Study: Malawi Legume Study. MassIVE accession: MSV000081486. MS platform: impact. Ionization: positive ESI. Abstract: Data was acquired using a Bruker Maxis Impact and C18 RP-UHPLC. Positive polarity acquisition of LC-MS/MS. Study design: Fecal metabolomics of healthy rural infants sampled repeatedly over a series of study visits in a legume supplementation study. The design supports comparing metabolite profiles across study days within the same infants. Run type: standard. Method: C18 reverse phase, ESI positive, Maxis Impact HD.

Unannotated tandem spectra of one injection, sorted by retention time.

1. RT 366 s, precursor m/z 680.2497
{337.104 → 55, 338.105 → 10, 339.109 → 2, 365.137 → 100, 366.141 → 19, 677.417 → 3}

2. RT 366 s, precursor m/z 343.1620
{95.087 → 5, 98.104 → 3, 105.003 → 3, 105.034 → 34, 126.095 → 3, 129.123 → 3, 131.003 → 4, 140.065 → 2, 163.074 → 100, 164.079 → 34, 165.084 → 6, 173.081 → 2, 179.033 → 3, 187.081 → 3, 197.010 → 3, 199.960 → 3, 208.023 → 3, 217.966 → 4, 241.223 → 4, 301.132 → 2, 302.137 → 3, 314.863 → 3, 322.112 → 3, 323.179 → 2, 325.033 → 3, 325.252 → 5, 326.256 → 4, 341.280 → 5}

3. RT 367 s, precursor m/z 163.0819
{104.048 → 15, 105.033 → 100, 127.041 → 18, 129.019 → 19, 139.033 → 48, 143.961 → 23, 148.089 → 28, 149.064 → 15, 152.998 → 17, 158.046 → 20, 161.112 → 19}

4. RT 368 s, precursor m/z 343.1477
{79.056 → 2, 83.084 → 2, 105.031 → 25, 123.082 → 2, 157.065 → 2, 163.076 → 100, 164.081 → 15, 165.079 → 3, 327.259 → 2, 341.230 → 5, 341.272 → 4}

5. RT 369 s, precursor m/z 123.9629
{79.056 → 11, 83.053 → 4, 84.040 → 6, 84.959 → 4, 99.950 → 4, 100.939 → 4, 102.971 → 10, 106.957 → 5, 113.964 → 5, 115.966 → 3, 116.972 → 6, 123.964 → 100}

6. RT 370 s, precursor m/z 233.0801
{96.944 → 8, 100.021 → 5, 105.037 → 9, 156.958 → 7, 170.946 → 5, 172.042 → 10, 187.882 → 7, 190.060 → 8, 192.125 → 7, 192.949 → 12, 203.096 → 6, 207.034 → 8, 209.963 → 6, 210.128 → 10, 210.858 → 7, 215.021 → 17, 222.008 → 10, 223.104 → 9, 233.079 → 100}

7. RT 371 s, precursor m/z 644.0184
{114.064 → 9, 126.999 → 7, 198.985 → 7, 244.075 → 9, 330.902 → 7, 332.148 → 6, 333.132 → 8, 333.171 → 8, 337.103 → 23, 345.033 → 16, 347.032 → 7, 360.882 → 7, 365.143 → 20, 396.846 → 9, 434.068 → 9, 434.774 → 10, 462.890 → 7, 501.194 → 7, 519.849 → 7, 560.953 → 7, 579.983 → 7, 606.975 → 12, 611.571 → 9, 627.192 → 7, 628.045 → 9, 639.157 → 10, 640.979 → 8, 644.014 → 100}

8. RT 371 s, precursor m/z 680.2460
{337.103 → 51, 338.109 → 7, 339.098 → 2, 365.135 → 100, 366.143 → 18, 367.140 → 2}

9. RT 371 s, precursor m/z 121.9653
{85.026 → 9, 95.061 → 5, 99.951 → 4, 103.955 → 11, 113.960 → 5, 117.963 → 5, 121.966 → 100}

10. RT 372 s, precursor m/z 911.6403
{161.837 → 8, 168.067 → 8, 233.078 → 8, 251.122 → 8, 283.818 → 5, 286.732 → 7, 299.012 → 6, 319.047 → 7, 332.193 → 7, 337.106 → 12, 351.170 → 7, 367.268 → 7, 431.041 → 7, 468.940 → 7, 520.263 → 7, 585.783 → 7, 620.322 → 8, 675.454 → 8, 687.896 → 6, 747.106 → 7, 764.242 → 7, 774.346 → 8, 777.884 → 6, 786.167 → 6, 842.968 → 6, 851.062 → 6, 909.421 → 6, 911.630 → 100}

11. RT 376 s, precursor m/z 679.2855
{337.105 → 56, 338.106 → 10, 339.110 → 3, 365.074 → 2, 365.136 → 100, 366.088 → 2, 366.141 → 18, 367.135 → 3, 677.432 → 2}

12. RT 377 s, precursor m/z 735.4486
{87.044 → 6, 142.123 → 5, 153.084 → 5, 198.088 → 5, 226.941 → 6, 255.141 → 7, 256.968 → 5, 288.916 → 5, 309.216 → 5, 355.045 → 5, 360.084 → 5, 365.114 → 5, 365.144 → 10, 421.132 → 6, 425.950 → 8, 447.302 → 6, 479.443 → 5, 488.322 → 6, 501.068 → 7, 509.764 → 5, 514.881 → 5, 553.135 → 6, 569.165 → 5, 645.030 → 5, 669.998 → 5, 689.448 → 12, 732.495 → 5, 735.447 → 100}

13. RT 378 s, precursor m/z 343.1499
{83.077 → 4, 105.034 → 16, 106.037 → 4, 119.052 → 4, 149.058 → 3, 159.083 → 2, 163.046 → 4, 163.074 → 100, 164.032 → 4, 164.077 → 18, 169.122 → 3, 177.968 → 3, 219.013 → 2, 245.073 → 3, 247.240 → 2, 269.019 → 3, 272.977 → 3, 284.024 → 4, 285.097 → 2, 297.789 → 4, 299.103 → 4, 300.161 → 3, 315.144 → 3, 324.259 → 3, 325.196 → 2, 341.205 → 3, 341.233 → 2, 341.271 → 4}

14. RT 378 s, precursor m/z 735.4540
{139.116 → 6, 173.039 → 6, 180.787 → 9, 214.926 → 6, 220.086 → 6, 221.027 → 6, 271.144 → 7, 337.107 → 6, 343.052 → 7, 360.033 → 6, 365.137 → 6, 386.228 → 7, 397.044 → 10, 423.238 → 8, 564.594 → 7, 569.279 → 7, 620.178 → 6, 631.402 → 13, 643.277 → 6, 685.284 → 8, 689.012 → 7, 689.451 → 15, 690.427 → 6, 701.355 → 6, 715.344 → 6, 732.514 → 6, 732.691 → 6, 735.452 → 100}

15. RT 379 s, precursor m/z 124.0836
{83.063 → 3, 84.054 → 6, 108.055 → 3, 115.962 → 4, 124.087 → 100}

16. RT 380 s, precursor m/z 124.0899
{84.046 → 1, 96.980 → 1, 101.945 → 1, 116.972 → 1, 124.086 → 100}

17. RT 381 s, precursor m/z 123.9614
{82.066 → 8, 83.040 → 14, 84.043 → 14, 84.064 → 7, 99.947 → 11, 100.947 → 12, 113.963 → 11, 117.969 → 10, 121.966 → 22, 123.962 → 100}

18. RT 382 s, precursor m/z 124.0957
{83.060 → 89, 84.056 → 100, 97.072 → 93, 102.970 → 100, 116.968 → 71}

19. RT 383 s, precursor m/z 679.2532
{337.045 → 2, 337.105 → 56, 338.108 → 10, 339.113 → 2, 365.081 → 3, 365.136 → 100, 366.140 → 30, 367.121 → 3, 367.146 → 3}

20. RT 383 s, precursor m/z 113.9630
{90.948 → 47, 91.947 → 7, 95.058 → 7, 100.944 → 15, 108.959 → 12, 113.964 → 100}

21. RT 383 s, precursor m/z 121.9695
{113.964 → 5, 116.002 → 3, 116.966 → 4, 121.967 → 100}

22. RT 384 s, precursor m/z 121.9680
{80.938 → 7, 90.948 → 4, 121.966 → 100}

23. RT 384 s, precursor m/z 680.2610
{337.105 → 52, 338.104 → 8, 365.135 → 100, 366.139 → 24, 367.141 → 2}

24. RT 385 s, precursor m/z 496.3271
{105.034 → 17, 117.037 → 8, 140.053 → 8, 148.042 → 8, 164.934 → 15, 186.127 → 12, 191.127 → 9, 216.922 → 8, 247.126 → 7, 282.191 → 9, 291.027 → 21, 296.926 → 11, 310.963 → 7, 311.256 → 9, 337.106 → 22, 337.231 → 7, 341.913 → 9, 342.143 → 10, 342.775 → 8, 373.210 → 8, 402.689 → 9, 419.223 → 8, 452.236 → 9, 462.766 → 9, 467.189 → 11, 485.332 → 9, 490.798 → 8, 496.331 → 100}

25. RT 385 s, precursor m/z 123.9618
{78.026 → 10, 84.044 → 8, 84.963 → 10, 90.946 → 12, 105.955 → 21, 123.963 → 100}

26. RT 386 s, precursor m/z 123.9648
{90.947 → 7, 107.061 → 19, 123.964 → 100}

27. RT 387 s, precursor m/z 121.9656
{79.985 → 2, 90.949 → 2, 113.963 → 5, 119.034 → 3, 121.966 → 100}

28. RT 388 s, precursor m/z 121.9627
{79.019 → 6, 95.058 → 5, 98.954 → 5, 99.947 → 4, 107.023 → 5, 113.957 → 3, 121.965 → 100}

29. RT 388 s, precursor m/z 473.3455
{149.055 → 14, 206.902 → 7, 262.118 → 8, 270.983 → 5, 277.041 → 8, 278.038 → 9, 284.070 → 14, 291.157 → 7, 303.202 → 8, 305.049 → 8, 321.745 → 8, 326.157 → 8, 329.931 → 7, 337.107 → 7, 348.998 → 10, 375.089 → 5, 409.038 → 6, 413.147 → 7, 425.187 → 8, 433.186 → 8, 444.874 → 5, 452.057 → 8, 464.309 → 8, 468.203 → 6, 473.351 → 100}

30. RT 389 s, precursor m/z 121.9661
{94.026 → 2, 99.947 → 2, 107.057 → 2, 113.967 → 3, 120.089 → 2, 121.965 → 100}

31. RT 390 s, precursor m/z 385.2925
{125.094 → 9, 149.047 → 8, 163.030 → 8, 183.118 → 7, 189.013 → 5, 190.968 → 10, 204.928 → 10, 207.211 → 8, 219.106 → 11, 233.031 → 5, 237.132 → 6, 242.999 → 6, 246.035 → 7, 255.119 → 6, 285.075 → 6, 287.118 → 8, 311.955 → 9, 316.113 → 5, 328.844 → 5, 341.195 → 5, 383.179 → 6, 383.284 → 7, 383.329 → 7, 385.292 → 100}

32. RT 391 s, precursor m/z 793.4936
{87.044 → 12, 127.148 → 8, 208.921 → 6, 221.138 → 6, 251.073 → 7, 303.956 → 7, 337.101 → 15, 338.978 → 6, 367.115 → 13, 451.020 → 6, 458.940 → 6, 482.286 → 7, 519.993 → 6, 537.376 → 10, 557.340 → 8, 631.436 → 7, 643.441 → 7, 659.465 → 8, 689.447 → 6, 701.452 → 8, 710.541 → 9, 745.156 → 8, 747.475 → 14, 752.833 → 7, 766.370 → 7, 790.540 → 9, 790.589 → 11, 793.491 → 100}

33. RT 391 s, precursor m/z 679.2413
{337.104 → 69, 338.109 → 7, 339.109 → 4, 365.134 → 100, 366.137 → 31, 367.141 → 7, 677.399 → 4}

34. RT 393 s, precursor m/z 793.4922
{134.973 → 7, 140.909 → 9, 177.112 → 6, 197.036 → 7, 197.105 → 6, 198.992 → 6, 215.018 → 10, 273.064 → 8, 312.118 → 7, 337.093 → 12, 366.900 → 7, 383.922 → 9, 385.125 → 7, 484.351 → 8, 509.125 → 6, 562.847 → 7, 586.044 → 6, 643.854 → 8, 689.425 → 12, 730.187 → 6, 747.416 → 7, 747.490 → 15, 748.466 → 10, 777.893 → 8, 781.511 → 8, 789.549 → 8, 790.587 → 7, 793.495 → 100}

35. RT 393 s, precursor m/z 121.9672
{83.060 → 4, 121.966 → 100}

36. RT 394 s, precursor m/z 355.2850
{93.033 → 5, 105.036 → 10, 131.086 → 5, 132.895 → 8, 158.006 → 7, 168.973 → 4, 204.891 → 8, 267.119 → 4, 279.961 → 6, 296.941 → 5, 315.286 → 6, 316.754 → 7, 318.179 → 4, 331.824 → 8, 332.312 → 8, 349.327 → 6, 349.866 → 7, 353.097 → 6, 353.146 → 10, 353.193 → 9, 353.258 → 5, 355.280 → 100}

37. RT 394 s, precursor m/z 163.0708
{105.034 → 100, 117.968 → 12, 120.025 → 13, 121.105 → 12, 122.068 → 14, 122.962 → 11, 135.086 → 11, 157.965 → 10}

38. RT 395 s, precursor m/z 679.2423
{337.104 → 52, 338.108 → 13, 339.106 → 3, 365.069 → 3, 365.136 → 100, 366.139 → 20}

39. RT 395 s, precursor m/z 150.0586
{95.051 → 9, 105.034 → 100, 105.955 → 8, 106.037 → 20, 108.062 → 10, 109.073 → 13, 122.023 → 11, 124.051 → 9, 124.953 → 10, 128.022 → 7, 129.871 → 11, 146.032 → 10, 150.062 → 82}

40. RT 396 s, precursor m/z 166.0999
{82.024 → 6, 83.063 → 5, 84.046 → 4, 84.953 → 6, 103.971 → 3, 105.037 → 5, 107.061 → 4, 120.081 → 5, 124.056 → 5, 124.087 → 58, 125.080 → 9, 126.070 → 5, 126.970 → 4, 143.998 → 3, 148.092 → 12, 162.009 → 5, 166.097 → 100}

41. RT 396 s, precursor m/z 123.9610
{79.053 → 4, 83.044 → 6, 90.948 → 7, 95.052 → 8, 107.059 → 6, 113.961 → 7, 114.965 → 9, 121.967 → 6, 123.965 → 100}

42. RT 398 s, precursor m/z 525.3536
{81.027 → 7, 118.091 → 6, 145.122 → 6, 156.987 → 7, 169.194 → 7, 170.100 → 7, 179.017 → 9, 194.933 → 6, 215.145 → 10, 216.145 → 7, 244.156 → 9, 252.086 → 6, 320.992 → 6, 327.205 → 8, 337.101 → 8, 348.097 → 7, 365.138 → 6, 416.727 → 7, 438.090 → 6, 455.073 → 6, 484.257 → 11, 486.887 → 6, 505.449 → 6, 507.355 → 6, 508.555 → 6, 522.321 → 7, 522.365 → 11, 525.358 → 100}

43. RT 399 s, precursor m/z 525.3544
{117.082 → 5, 163.080 → 9, 175.133 → 11, 186.075 → 8, 203.114 → 7, 211.021 → 5, 217.136 → 10, 226.948 → 6, 241.098 → 6, 244.170 → 8, 252.147 → 9, 256.157 → 6, 299.059 → 6, 303.935 → 6, 320.867 → 6, 333.797 → 6, 337.107 → 5, 385.102 → 6, 401.258 → 5, 406.809 → 7, 474.567 → 6, 506.005 → 7, 506.299 → 6, 511.408 → 6, 514.376 → 9, 522.837 → 6, 523.245 → 6, 525.350 → 100}

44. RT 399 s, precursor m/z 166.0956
{81.042 → 5, 84.961 → 14, 85.027 → 8, 105.032 → 5, 112.073 → 8, 120.079 → 10, 124.057 → 13, 124.087 → 100, 125.072 → 9, 125.088 → 13, 125.975 → 6, 126.072 → 10, 133.038 → 7, 142.970 → 8, 148.054 → 7, 148.086 → 25, 149.042 → 6, 149.079 → 5, 166.096 → 96}

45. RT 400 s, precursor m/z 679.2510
{243.100 → 2, 337.104 → 44, 338.105 → 16, 365.070 → 3, 365.136 → 100, 366.139 → 23, 367.141 → 4, 677.343 → 2, 677.407 → 2}

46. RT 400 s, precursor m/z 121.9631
{99.944 → 4, 113.961 → 4, 121.964 → 100}

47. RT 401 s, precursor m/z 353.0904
{75.024 → 50, 77.007 → 91, 95.018 → 48, 99.080 → 52, 105.038 → 64, 149.058 → 34, 158.083 → 50, 163.032 → 46, 182.028 → 46, 183.097 → 30, 230.132 → 41, 234.006 → 59, 250.974 → 30, 251.120 → 34, 267.116 → 46, 271.046 → 54, 273.222 → 30, 299.919 → 39, 301.956 → 36, 307.823 → 34, 313.290 → 32, 325.992 → 54, 328.168 → 41, 331.274 → 46, 331.308 → 100, 334.311 → 80, 351.124 → 30, 353.095 → 50}

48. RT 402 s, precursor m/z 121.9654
{89.952 → 5, 90.948 → 6, 99.949 → 3, 112.041 → 7, 115.936 → 8, 121.966 → 100}

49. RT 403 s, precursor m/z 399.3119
{97.065 → 5, 105.039 → 6, 115.960 → 14, 121.063 → 5, 131.977 → 5, 133.969 → 11, 149.057 → 6, 150.131 → 5, 163.075 → 5, 178.989 → 5, 184.138 → 6, 185.945 → 5, 191.104 → 5, 195.004 → 5, 211.086 → 5, 270.947 → 5, 311.298 → 5, 316.169 → 6, 332.947 → 13, 337.113 → 7, 357.001 → 9, 368.090 → 5, 371.221 → 8, 372.191 → 5, 387.999 → 5, 397.197 → 6, 397.234 → 6, 399.312 → 100}

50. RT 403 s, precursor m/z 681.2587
{170.028 → 2, 337.105 → 42, 338.103 → 6, 365.135 → 100, 366.138 → 26, 367.132 → 3}

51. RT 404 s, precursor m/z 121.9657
{79.052 → 5, 83.060 → 4, 90.950 → 3, 103.955 → 2, 117.956 → 5, 117.979 → 3, 121.966 → 100}
